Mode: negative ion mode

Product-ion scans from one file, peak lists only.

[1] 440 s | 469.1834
139.0762 100
179.1075 10
223.0973 53

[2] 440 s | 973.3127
84.9245 81
124.0185 73
125.0253 75
281.2995 76
530.0494 76
652.6656 97
685.9496 89
787.5080 100
960.8906 91

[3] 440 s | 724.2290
53.0300 18
55.0013 17
67.9101 18
216.0642 100
273.1710 23
473.6617 18

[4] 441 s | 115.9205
99.9256 100
100.9257 8
115.9205 89

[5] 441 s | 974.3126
120.0967 18
168.8837 19
216.2142 100
544.2560 24
612.5284 20
714.5501 20

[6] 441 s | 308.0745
61.9883 90
139.0761 100
140.0795 5
179.1072 9
223.0973 42
308.0741 6

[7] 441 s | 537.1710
139.0764 100
179.1077 11
223.0974 61
291.0844 6
469.1837 12

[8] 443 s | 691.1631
54.0633 26
145.9558 23
216.0319 100
578.7587 23

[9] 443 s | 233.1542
58.2881 1
233.1543 100

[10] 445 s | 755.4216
154.1623 80
210.9532 71
260.8985 96
287.7975 73
414.8130 86
558.5665 100

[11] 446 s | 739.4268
56.9269 24
143.9420 22
161.1714 20
202.8836 23
209.1181 76
216.8893 100
293.2133 34
359.0518 23

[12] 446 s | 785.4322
59.5537 24
133.1944 26
216.3192 100
216.3422 52
234.3203 25
479.7430 29
764.7529 30

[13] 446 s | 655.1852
53.6973 24
73.6360 22
82.1937 28
110.5417 26
216.2257 100
221.2241 28

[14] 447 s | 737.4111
209.0086 60
225.1129 100
293.2124 75
338.7346 58
348.1157 68
712.1366 62

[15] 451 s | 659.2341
108.0837 18
151.0296 17
216.0148 100
218.8822 18
312.1095 20
390.9795 19

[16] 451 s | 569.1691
99.9256 14
115.9204 24
116.9282 100
465.1573 3
483.1669 3
525.1808 5
569.1698 13

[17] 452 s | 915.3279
215.7595 100
385.7363 17
413.7003 15
474.2902 17

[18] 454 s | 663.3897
67.9583 18
160.0163 25
206.8208 22
215.9321 100
228.7485 16
255.2415 20
330.1470 20
386.3007 16
400.8427 17
436.2565 19

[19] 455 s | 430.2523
70.9824 15
222.8823 15
268.0375 100
269.0453 29

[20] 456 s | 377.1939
51.9481 12
54.9561 11
60.0653 12
69.0346 44
115.9205 100
130.9438 49
172.1257 15
219.1255 19
289.8604 16
291.1964 24
297.1850 29
313.1792 54
329.1719 20

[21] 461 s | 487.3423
54.1496 3
54.1528 1
59.0137 1
179.0349 2
487.3423 100

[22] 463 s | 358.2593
50.9438 25
77.0112 20
96.0797 21
115.1213 19
119.0497 49
136.8541 23
145.0298 50
163.0393 32
215.9653 100
329.7989 23

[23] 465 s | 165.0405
65.0032 52
74.9906 11
75.0087 4
89.0031 22
91.0178 6
97.0293 26
121.0292 11
149.0092 100
149.9951 11
150.0094 5
165.0402 15

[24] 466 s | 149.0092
54.9165 23
72.3389 21
74.9907 67
104.1764 26
104.3364 27
119.7244 24
149.0093 100

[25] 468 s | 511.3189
61.0183 19
90.0708 24
144.9900 23
286.0168 20
387.9467 25
511.3234 100

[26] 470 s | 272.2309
90.0824 11
109.1062 11
149.8638 12
272.2308 100

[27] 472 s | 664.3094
114.0895 18
186.8983 19
215.9619 100
264.8713 17
394.9662 21
445.3508 20

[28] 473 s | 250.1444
62.5356 1
234.1137 1
250.1444 100

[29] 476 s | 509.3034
57.0863 15
90.1209 17
141.0952 17
215.8951 100
225.1509 14
328.8050 16

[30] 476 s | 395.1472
69.0345 7
78.9590 100
96.9603 12
96.9692 33
116.9279 10
138.9794 11
191.0549 6
202.8876 6
224.7809 5
233.0932 13
241.0109 6
259.0227 5
364.6648 6
377.1384 11
395.1473 35

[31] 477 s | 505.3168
67.0723 19
107.9525 22
123.0448 46
135.0447 60
179.0713 41
207.1017 40
215.9710 100
225.1147 28
269.0458 77
271.0248 31
300.0278 34
301.0714 35
301.6757 17
303.8315 20
353.8491 17
368.6661 18
463.2489 25
467.0565 28

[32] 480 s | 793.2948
215.9368 54
215.9623 100
359.0898 23
486.5168 28

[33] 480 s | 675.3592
65.1194 23
72.3594 22
80.5222 20
107.6033 21
170.8493 21
216.3364 100
216.3608 46
227.2921 22
317.6775 25

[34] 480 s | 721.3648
51.8672 29
58.7831 30
64.7786 30
107.6281 30
133.6204 30
218.6399 100
234.6174 29
248.4612 35
332.7820 30
381.6288 36
423.5822 32
439.3598 30

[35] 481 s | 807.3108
61.2116 17
62.1247 18
68.2076 20
81.1087 19
191.3368 20
216.2495 100
370.3142 21

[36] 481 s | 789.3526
60.0463 74
129.1319 84
302.7396 88
370.1289 72
455.7135 71
779.9010 100

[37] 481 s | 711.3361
65.0551 21
177.1660 18
213.2320 19
215.9334 100
265.1727 18
299.0090 19
310.1241 22

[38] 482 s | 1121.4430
79.9358 21
105.1308 17
108.0470 18
170.1561 17
209.0771 18
216.1132 100
308.2778 19
309.7063 21

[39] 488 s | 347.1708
76.9847 54
115.9206 100
120.0724 46
162.9304 44
196.1951 51
218.2305 43

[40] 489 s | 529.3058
115.9206 18
161.0247 45
216.2422 49
216.2669 32
328.9311 16
349.1664 16
467.7715 17
471.3468 70
529.3075 100
